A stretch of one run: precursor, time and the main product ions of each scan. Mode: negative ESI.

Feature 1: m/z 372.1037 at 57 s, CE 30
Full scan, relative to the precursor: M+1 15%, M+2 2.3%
#mass	RelativeIntensity
128.0350	1000
167.0208	30

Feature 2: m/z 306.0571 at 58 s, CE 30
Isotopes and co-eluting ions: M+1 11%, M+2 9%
#mass	RelativeIntensity
61.9882	1000

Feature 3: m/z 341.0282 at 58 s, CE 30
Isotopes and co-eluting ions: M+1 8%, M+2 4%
#mass	RelativeIntensity
96.9601	1000
96.9694	223

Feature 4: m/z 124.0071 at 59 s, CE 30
#mass	RelativeIntensity
79.9572	78
124.0070	1000

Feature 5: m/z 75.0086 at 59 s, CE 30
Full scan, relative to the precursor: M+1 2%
#mass	RelativeIntensity
47.0138	14
72.9930	14
75.0086	1000

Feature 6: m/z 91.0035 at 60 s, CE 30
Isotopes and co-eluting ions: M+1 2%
#mass	RelativeIntensity
44.9981	1000

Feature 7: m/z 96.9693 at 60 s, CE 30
#mass	RelativeIntensity
78.9589	1000

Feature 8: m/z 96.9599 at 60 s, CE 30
#mass	RelativeIntensity
78.9589	31
96.9599	1000

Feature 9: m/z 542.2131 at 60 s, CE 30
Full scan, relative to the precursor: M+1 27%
#mass	RelativeIntensity
96.9598	48
180.0662	1000
192.9193	23
240.0204	25
318.0295	25
388.9646	24
444.0940	20

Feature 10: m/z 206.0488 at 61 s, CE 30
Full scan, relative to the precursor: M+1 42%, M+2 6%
#mass	RelativeIntensity
119.0169	486
120.0121	1000
206.0485	37

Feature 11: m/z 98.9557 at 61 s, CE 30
#mass	RelativeIntensity
55.0188	26
71.0137	7
98.9558	1000

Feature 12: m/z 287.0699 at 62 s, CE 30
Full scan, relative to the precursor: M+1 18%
#mass	RelativeIntensity
96.9603	14
124.0064	10
167.0208	21
180.0208	31
189.0224	22
251.0776	17
287.0700	1000

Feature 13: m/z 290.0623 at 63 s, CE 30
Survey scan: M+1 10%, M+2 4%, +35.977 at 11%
#mass	RelativeIntensity
61.9882	1000
87.0086	37

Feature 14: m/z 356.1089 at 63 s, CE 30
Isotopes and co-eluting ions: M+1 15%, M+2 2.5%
#mass	RelativeIntensity
128.0350	1000

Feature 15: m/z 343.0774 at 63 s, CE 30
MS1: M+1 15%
#mass	RelativeIntensity
71.0137	178
115.0035	1000

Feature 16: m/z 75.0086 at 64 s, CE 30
#mass	RelativeIntensity
72.9930	14
75.0086	1000

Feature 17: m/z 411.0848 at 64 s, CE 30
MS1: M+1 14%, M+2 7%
#mass	RelativeIntensity
180.0661	91
186.0220	93
189.9959	42
211.0180	41
230.0107	56
236.0007	91
236.9755	38
248.0227	27
251.9962	81
257.0224	180
258.0307	51
275.0326	101
279.9907	87
298.0018	45
365.0796	1000

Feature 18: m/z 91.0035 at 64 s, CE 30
#mass	RelativeIntensity
44.9981	1000

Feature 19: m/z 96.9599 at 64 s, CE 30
#mass	RelativeIntensity
78.9589	23
96.9599	1000

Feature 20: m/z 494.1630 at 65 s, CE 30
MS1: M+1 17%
#mass	RelativeIntensity
150.0418	100
266.0888	1000
267.0917	23

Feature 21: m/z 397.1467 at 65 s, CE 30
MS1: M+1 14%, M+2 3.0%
#mass	RelativeIntensity
88.0402	191
130.0506	1000
150.0419	70
266.0888	595

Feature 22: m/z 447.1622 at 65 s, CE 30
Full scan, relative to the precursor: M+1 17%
#mass	RelativeIntensity
150.0420	121
180.0663	37
266.0888	1000

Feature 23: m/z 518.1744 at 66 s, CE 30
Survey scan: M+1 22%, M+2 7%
#mass	RelativeIntensity
135.0308	49
150.0418	95
251.0778	942
266.0886	1000

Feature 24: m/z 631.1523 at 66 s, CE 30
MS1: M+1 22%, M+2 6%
#mass	RelativeIntensity
78.9587	20
96.9600	1000
96.9694	217
338.0176	23

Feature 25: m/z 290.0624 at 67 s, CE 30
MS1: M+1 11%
#mass	RelativeIntensity
56.0748	30
61.9882	1000
80.9652	109
87.0086	192
176.8975	379
184.1086	61
189.9232	29
202.0097	28
243.0614	30
246.0630	31
252.0809	298

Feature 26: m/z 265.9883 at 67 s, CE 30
#mass	RelativeIntensity
150.0417	1000
176.0573	97
219.9828	247
237.9930	29

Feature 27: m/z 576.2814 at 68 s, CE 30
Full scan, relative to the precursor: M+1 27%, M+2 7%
#mass	RelativeIntensity
89.9409	21
217.0039	38
270.1028	24
299.0817	38
314.0927	44
316.1081	1000
317.1110	30

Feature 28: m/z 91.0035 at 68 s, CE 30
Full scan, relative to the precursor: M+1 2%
#mass	RelativeIntensity
44.9981	1000

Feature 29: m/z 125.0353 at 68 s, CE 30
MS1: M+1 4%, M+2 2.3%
#mass	RelativeIntensity
41.9985	468
125.0353	1000

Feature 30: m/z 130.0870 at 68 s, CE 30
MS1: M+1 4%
#mass	RelativeIntensity
88.0402	326
130.0870	1000

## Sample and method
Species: Mus musculus
MS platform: Thermo Orbitrap Exploris 120
Study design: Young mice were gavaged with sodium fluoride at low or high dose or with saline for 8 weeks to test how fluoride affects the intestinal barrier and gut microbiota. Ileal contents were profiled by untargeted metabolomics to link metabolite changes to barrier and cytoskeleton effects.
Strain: C57BL/6J
Treatment: sodium fluoride (gavage)
Time: 8 weeks
Dose: 12 mg/kg
Extract: 80% methanol-water
Material: ileal contents
Study: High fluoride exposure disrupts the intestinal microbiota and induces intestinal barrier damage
